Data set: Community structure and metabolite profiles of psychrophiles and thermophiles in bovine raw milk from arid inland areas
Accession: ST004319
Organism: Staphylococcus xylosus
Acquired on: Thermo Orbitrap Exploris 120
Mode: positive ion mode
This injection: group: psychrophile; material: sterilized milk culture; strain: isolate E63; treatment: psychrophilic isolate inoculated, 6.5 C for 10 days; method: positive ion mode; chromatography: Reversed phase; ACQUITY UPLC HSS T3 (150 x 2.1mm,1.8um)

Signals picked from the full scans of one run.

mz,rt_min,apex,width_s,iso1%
388.2126,6.62,3.9e5,4,27
258.2432,6.62,3.5e5,7,-
781.5624,6.62,1.6e5,3,-
226.1806,6.62,1.5e5,16,-
105.0336,6.62,1.4e5,4,-
688.4488,6.62,9.9e4,4,-
350.2693,6.62,9.9e4,2,-
550.5927,6.62,8.2e4,4,-
951.5765,6.62,8.0e4,2,-
712.2355,6.63,2.6e5,18,58
528.4115,6.63,1.7e5,3,-
360.1811,6.63,1.2e5,3,-
239.1493,6.63,1.1e5,21,-
489.3399,6.63,1.0e5,1,-
370.3322,6.63,1.0e5,4,-
905.5716,6.63,8.8e4,1,-
487.3612,6.63,8.6e4,5,-
180.9900,6.63,7.5e4,3,-
665.4959,6.63,1.7e5,3,-
863.0229,6.63,1.3e5,6,-
452.5198,6.63,1.2e5,15,-
351.1784,6.63,1.0e5,1,-
717.4445,6.63,1.0e5,11,-
785.6630,6.63,9.2e4,19,-
393.2412,6.63,9.0e4,3,-
432.3560,6.63,8.6e4,2,-
484.3852,6.64,2.1e5,3,-
850.2218,6.64,1.4e5,6,-
475.2984,6.64,1.1e5,11,-
916.5678,6.64,9.2e4,1,-
224.9888,6.64,9.1e4,2,-
706.6335,6.64,7.8e4,4,-
694.5291,6.64,6.7e4,3,-
399.2515,6.64,3.8e5,3,-
163.1120,6.64,3.0e5,2,-
687.4784,6.64,1.3e5,2,-
445.3142,6.64,1.2e5,3,-
741.1960,6.64,1.1e5,2,-
401.2192,6.64,1.0e5,5,-
843.6125,6.65,1.3e5,4,-
200.2012,6.65,1.3e5,6,-
711.5218,6.65,1.3e5,7,-
399.3476,6.65,1.2e5,2,-
335.2799,6.65,1.2e5,3,-
392.3143,6.65,1.2e5,5,-
282.9109,6.65,1.2e5,2,-
230.2482,6.65,1.1e5,3,-
529.3322,6.65,1.1e5,15,-
385.3497,6.65,8.4e4,3,-
440.3589,6.65,2.3e5,4,-
357.2621,6.65,2.3e5,3,-
847.2192,6.65,1.5e5,3,-
559.5186,6.65,1.1e5,1,-
424.4521,6.65,9.7e4,4,-
638.2159,6.65,9.3e4,2,-
320.2567,6.65,9.2e4,2,-
464.3594,6.65,8.5e4,2,-
242.2847,6.65,6.6e4,3,-
348.2904,6.66,3.7e5,3,30
372.3478,6.66,2.8e5,3,-
396.3328,6.66,2.0e5,3,-
394.3298,6.66,2.0e5,3,-
540.4481,6.66,1.4e5,5,-
372.3113,6.66,1.4e5,3,-
342.3738,6.66,1.3e5,11,-
797.3300,6.66,1.1e5,3,-
902.5825,6.66,9.9e4,2,-
215.1258,6.66,9.8e4,4,-
181.9885,6.66,9.5e4,4,-
106.0620,6.66,8.3e4,20,-
401.2884,6.67,2.9e5,3,-
313.2360,6.67,2.6e5,3,-
352.3065,6.67,1.7e5,2,-
239.1071,6.67,1.3e5,5,-
992.4718,6.67,1.3e5,1,-
846.8165,6.67,1.2e5,3,-
473.3639,6.67,1.1e5,2,-
291.2533,6.67,1.1e5,2,-
746.5680,6.67,1.1e5,17,-
475.2986,6.67,9.2e4,3,-
346.7498,6.67,9.0e4,4,-
449.2547,6.67,7.5e4,2,-
330.3009,6.68,3.8e5,5,-
909.5509,6.68,1.0e5,20,-
951.5767,6.68,8.9e4,3,-
503.3494,6.68,1.7e5,7,-
714.2341,6.68,1.5e5,14,-
339.2326,6.68,1.2e5,2,-
740.5222,6.68,1.2e5,6,-
443.3350,6.68,1.2e5,10,-
409.3473,6.68,8.9e4,3,-
235.2060,6.69,2.1e5,40,-
104.1071,6.69,2.0e5,8,-
862.8216,6.69,1.5e5,3,-
914.5521,6.69,9.7e4,4,-
938.7823,6.69,9.6e4,5,-
110.5185,6.69,8.4e4,4,-
926.7094,6.69,3.2e5,18,-
220.1780,6.69,2.1e5,3,-
359.2414,6.69,1.2e5,7,-
542.1224,6.69,1.1e5,2,-
409.2017,6.69,9.5e4,2,-
862.0315,6.69,8.0e4,2,-
130.5334,6.69,1.3e5,6,-
384.7173,6.69,1.1e5,3,-
844.6082,6.70,1.3e5,3,-
721.4756,6.70,1.2e5,11,-
398.4365,6.70,1.1e5,3,-
907.5366,6.70,1.0e5,3,-
100.0113,6.70,1.0e5,3,-
852.8079,6.70,1.0e5,2,-
401.2195,6.70,9.3e4,3,-
458.2910,6.70,4.0e5,7,-
551.2990,6.70,3.2e5,3,-
537.5359,6.70,1.7e5,17,-
105.9506,6.70,1.3e5,6,-
768.6366,6.70,1.1e5,3,-
851.2148,6.71,2.0e5,5,-
460.4635,6.71,1.8e5,2,-
255.2324,6.71,1.7e5,3,-
385.7251,6.71,1.6e5,5,-
852.0142,6.71,1.5e5,3,-
390.3016,6.71,1.2e5,5,-
845.5442,6.71,1.1e5,3,-
658.5107,6.71,1.1e5,3,-
124.0812,6.71,1.1e5,3,-
480.5148,6.71,1.0e5,3,-
207.0178,6.71,9.5e4,2,-
183.9889,6.71,8.6e4,2,-
521.1182,6.71,3.6e5,10,-
717.5255,6.71,2.0e5,17,-
614.1830,6.71,1.8e5,3,-
411.3171,6.71,1.2e5,3,-
424.4523,6.71,1.1e5,2,-
277.2166,6.71,1.0e5,3,-
628.5002,6.71,9.7e4,3,-
371.1020,6.72,4.0e5,3,-
297.0828,6.72,3.8e5,2,-
851.4146,6.72,2.8e5,6,-
389.1126,6.72,2.8e5,2,-
129.0184,6.72,2.6e5,3,-
715.5113,6.72,2.3e5,16,-
863.2237,6.72,2.1e5,2,-
249.1012,6.72,1.7e5,2,-
544.8415,6.72,1.6e5,3,-
299.0622,6.72,1.4e5,5,-
337.2746,6.72,1.3e5,18,-
287.1493,6.72,1.3e5,2,-
320.2569,6.72,1.2e5,2,-
781.9647,6.72,1.1e5,3,-
424.3647,6.72,1.1e5,4,-
374.2488,6.72,3.1e5,5,-
612.4843,6.72,3.1e5,2,-
248.1481,6.72,2.9e5,8,-
177.1640,6.72,2.1e5,3,-
305.1720,6.72,1.3e5,2,-
600.4692,6.72,1.2e5,11,-
455.3526,6.73,4.4e5,3,39
298.2746,6.73,2.6e5,3,-
622.4684,6.73,2.2e5,3,-
927.7126,6.73,2.1e5,3,-
781.5633,6.73,2.0e5,3,-
850.8248,6.73,2.0e5,3,-
986.7583,6.73,1.7e5,8,-
852.4065,6.73,1.7e5,4,-
762.2201,6.73,1.5e5,2,-
876.5633,6.73,1.4e5,1,-
434.3072,6.73,1.1e5,3,-
811.6034,6.73,1.0e5,4,-
694.5287,6.73,8.9e4,1,-
409.3473,6.73,1.9e5,2,-
851.8157,6.73,1.7e5,3,-
254.0970,6.73,1.5e5,2,-
847.0174,6.73,1.4e5,2,-
116.0708,6.73,1.3e5,22,-
556.4430,6.73,1.2e5,15,-
832.4059,6.73,1.1e5,2,-
325.6850,6.74,3.3e5,2,-
520.1403,6.74,2.6e5,26,-
437.3423,6.74,2.4e5,2,-
172.9566,6.74,1.9e5,19,-
375.2522,6.74,1.3e5,5,-
103.9558,6.74,1.3e5,14,-
207.1746,6.74,1.2e5,2,-
879.7466,6.74,9.6e4,3,-
691.1583,6.75,1.5e5,9,-
364.2040,6.75,1.4e5,3,-
188.0008,6.75,1.1e5,2,-
538.1436,6.75,2.6e5,7,47
399.3480,6.75,1.8e5,2,-
746.5680,6.75,1.1e5,5,-
598.3980,6.75,9.9e4,1,-
346.2746,6.76,3.2e5,3,-
397.3836,6.76,2.9e5,20,-
522.1193,6.76,2.0e5,9,-
223.0967,6.76,1.5e5,2,-
706.6324,6.76,1.5e5,9,-
523.1168,6.76,1.3e5,6,-
508.5822,6.76,3.8e5,28,-
760.5846,6.76,3.5e5,53,57
574.4921,6.76,3.4e5,53,-
704.5221,6.76,1.8e5,25,-
658.5109,6.76,1.5e5,3,-
393.2055,6.76,1.4e5,2,-
358.3688,6.76,1.1e5,3,-
312.3514,6.76,9.5e4,2,-
718.5376,6.77,4.1e5,17,59
261.9800,6.77,3.9e5,3,-
359.0697,6.77,3.7e5,3,-
302.2694,6.77,3.7e5,3,-
303.0068,6.77,3.3e5,3,-
465.3127,6.77,3.2e5,4,83
728.5672,6.77,2.2e5,10,-
810.6006,6.77,2.1e5,12,-
744.5550,6.77,2.1e5,27,-
852.2077,6.77,2.0e5,5,-
816.6493,6.77,2.0e5,22,-
280.2639,6.77,1.8e5,3,-
207.0719,6.77,1.6e5,2,-
802.6877,6.77,1.5e5,5,-
725.3861,6.77,1.5e5,3,-
613.9034,6.77,1.5e5,1,-
424.4519,6.77,1.4e5,3,-
667.5111,6.77,1.4e5,5,-
687.4980,6.77,1.3e5,4,-
270.2432,6.77,1.3e5,3,-
163.5149,6.77,1.2e5,1,-
468.3899,6.77,1.2e5,3,-
877.7243,6.77,1.2e5,5,-
207.0179,6.77,1.1e5,2,-
445.1953,6.77,3.4e5,2,-
228.5828,6.77,3.3e5,3,-
190.0501,6.77,2.5e5,3,-
346.1978,6.77,2.2e5,2,-
269.2480,6.77,2.1e5,6,-
301.1417,6.77,2.1e5,4,-
518.7802,6.77,1.8e5,2,-
121.0285,6.77,1.7e5,2,-
217.9901,6.77,1.7e5,3,-
690.1597,6.77,1.7e5,8,-
762.5987,6.77,1.4e5,6,-
852.8073,6.77,1.2e5,2,-
429.3189,6.77,1.0e5,3,-
152.0069,6.78,3.5e5,3,-
654.6042,6.78,3.5e5,15,-
546.4891,6.78,2.6e5,5,-
784.6608,6.78,2.6e5,28,-
379.0845,6.78,2.5e5,2,-
420.0878,6.78,2.3e5,4,-
509.5855,6.78,1.8e5,18,-
122.0966,6.78,1.6e5,15,-
244.2637,6.78,1.6e5,4,-
521.1390,6.78,1.5e5,2,-
631.5820,6.78,1.3e5,6,-
163.0393,6.78,1.1e5,2,-
867.7101,6.78,1.1e5,7,-
274.0530,6.78,2.8e5,3,-
637.4900,6.78,2.3e5,8,-
720.4658,6.78,2.3e5,27,-
508.8652,6.78,2.2e5,3,58
601.5189,6.78,1.9e5,9,-
963.5917,6.78,1.6e5,4,-
409.3838,6.78,1.5e5,14,-
651.1454,6.78,1.5e5,3,-
700.4984,6.78,1.4e5,5,-
604.3878,6.78,1.4e5,2,-
845.5427,6.78,1.3e5,3,-
683.6389,6.78,1.1e5,2,-
571.3262,6.79,3.2e5,3,-
624.2902,6.79,2.4e5,5,-
800.6172,6.79,2.2e5,9,-
469.3140,6.79,1.8e5,8,-
682.4547,6.79,1.7e5,8,-
740.5235,6.79,1.7e5,2,-
768.5551,6.79,1.2e5,4,-
325.3106,6.79,1.1e5,2,-
659.4726,6.79,2.5e5,7,-
609.3403,6.79,2.3e5,2,-
498.2672,6.79,2.2e5,3,-
863.4249,6.79,1.9e5,2,-
226.1806,6.79,1.7e5,19,-
262.2534,6.80,3.7e5,5,-
612.1603,6.80,3.5e5,13,-
558.4378,6.80,3.0e5,3,-
541.1218,6.80,2.4e5,22,-
600.5077,6.80,2.2e5,14,-
913.5481,6.80,2.0e5,10,-
138.9955,6.80,1.7e5,10,-
876.5628,6.80,1.6e5,3,-
452.4832,6.80,1.5e5,5,-
825.6602,6.80,1.3e5,3,-
299.2585,6.80,1.3e5,4,-
531.3866,6.80,1.1e5,2,-
576.5077,6.80,4.1e5,46,-
656.6189,6.80,2.2e5,20,-
456.8226,6.80,1.9e5,3,-
313.2744,6.80,1.8e5,8,-
790.6276,6.80,1.7e5,38,-
183.9888,6.80,1.6e5,2,-
716.5655,6.80,1.3e5,5,-
716.5226,6.81,4.2e5,36,-
835.8103,6.81,2.1e5,2,-
840.2074,6.81,1.9e5,1,-
702.5068,6.81,1.7e5,14,-
550.5930,6.81,1.7e5,3,-
727.3996,6.81,1.4e5,3,-
231.1244,6.81,1.3e5,6,-
163.0392,6.81,1.2e5,5,-
614.1609,6.81,2.2e5,7,-
891.5681,6.81,1.5e5,5,-
438.3798,6.81,1.4e5,3,-
844.6888,6.81,1.3e5,2,-
496.4215,6.81,1.2e5,3,-
339.2091,6.82,2.7e5,2,-
662.5014,6.82,2.7e5,18,-
401.2191,6.82,1.7e5,6,-
721.4767,6.82,1.4e5,6,-
613.1617,6.82,2.4e5,14,-
587.2071,6.82,2.2e5,3,-
784.5822,6.82,1.9e5,13,-
239.1071,6.82,1.9e5,7,-
846.8182,6.82,1.7e5,2,-
907.5347,6.82,1.6e5,2,-
239.1494,6.82,1.2e5,3,-
204.6193,6.82,1.1e5,2,-
489.3143,6.83,1.9e5,4,-
230.0967,6.83,1.8e5,2,-
399.3478,6.83,1.6e5,3,-
768.6350,6.83,1.5e5,8,-
199.1807,6.83,1.4e5,5,-
103.9558,6.83,1.4e5,7,-
972.4473,6.83,1.4e5,2,-
584.4742,6.83,1.2e5,3,-
181.9885,6.83,1.2e5,2,-
862.6259,6.83,1.1e5,1,-
426.4678,6.83,4.0e5,10,39
325.3303,6.83,2.6e5,8,-
931.6824,6.83,2.1e5,3,-
343.1491,6.83,1.9e5,3,-
429.3733,6.83,1.8e5,14,-
215.1257,6.83,1.6e5,4,-
303.1812,6.84,3.5e5,2,-
382.4414,6.84,3.4e5,4,-
321.1672,6.84,2.8e5,3,-
390.3021,6.84,1.6e5,3,-
704.5201,6.84,1.6e5,5,-
655.6072,6.84,1.6e5,11,-
549.3654,6.84,1.4e5,2,-
114.0663,6.84,1.3e5,23,-
457.3507,6.84,1.2e5,3,-
651.1455,6.84,1.2e5,3,-
354.4101,6.84,4.4e5,7,37
399.2668,6.84,2.8e5,5,-
122.0966,6.84,1.7e5,4,-
902.5499,6.84,1.6e5,2,-
376.2042,6.84,1.6e5,4,-
253.1802,6.84,1.3e5,3,-
614.4521,6.84,9.1e4,1,-
847.4195,6.85,2.8e5,3,-
363.1962,6.85,2.4e5,23,-
104.1071,6.85,2.0e5,6,-
110.5185,6.85,1.8e5,4,-
927.7137,6.85,1.7e5,4,-
341.3614,6.85,1.8e5,12,-
265.2530,6.85,1.4e5,2,-
278.2482,6.85,1.3e5,1,-
464.3590,6.85,1.2e5,3,-
802.6866,6.85,1.1e5,2,-
283.2636,6.86,4.1e5,4,-
111.5217,6.86,3.0e5,12,-
879.7452,6.86,2.1e5,9,-
850.0215,6.86,1.5e5,2,-
444.3243,6.86,1.4e5,3,-
788.6701,6.86,1.2e5,3,-
100.5100,6.86,4.2e5,17,-
636.4849,6.86,4.1e5,3,-
694.4510,6.86,3.4e5,18,-
380.3394,6.86,2.3e5,11,-
421.2487,6.86,2.1e5,5,-
745.5520,6.86,1.9e5,2,-
384.7176,6.86,1.9e5,2,-
570.4223,6.86,1.8e5,2,-
183.9889,6.86,1.7e5,9,-
853.5950,6.86,1.5e5,2,-
474.8272,6.87,4.4e5,14,38
159.9694,6.87,4.3e5,30,-
343.2118,6.87,2.7e5,3,-
708.5594,6.87,2.2e5,9,-
824.6573,6.87,2.2e5,16,-
355.2271,6.87,2.1e5,2,-
113.0168,6.87,2.0e5,14,-
781.7626,6.87,1.8e5,3,-
711.5215,6.87,1.3e5,3,-
691.5414,6.87,3.9e5,5,-
130.5334,6.87,2.4e5,20,-
155.9939,6.87,1.9e5,14,-
424.4519,6.87,1.7e5,5,-
342.3736,6.87,1.3e5,2,-
410.4728,6.88,3.0e5,9,-
844.6074,6.88,2.3e5,9,-
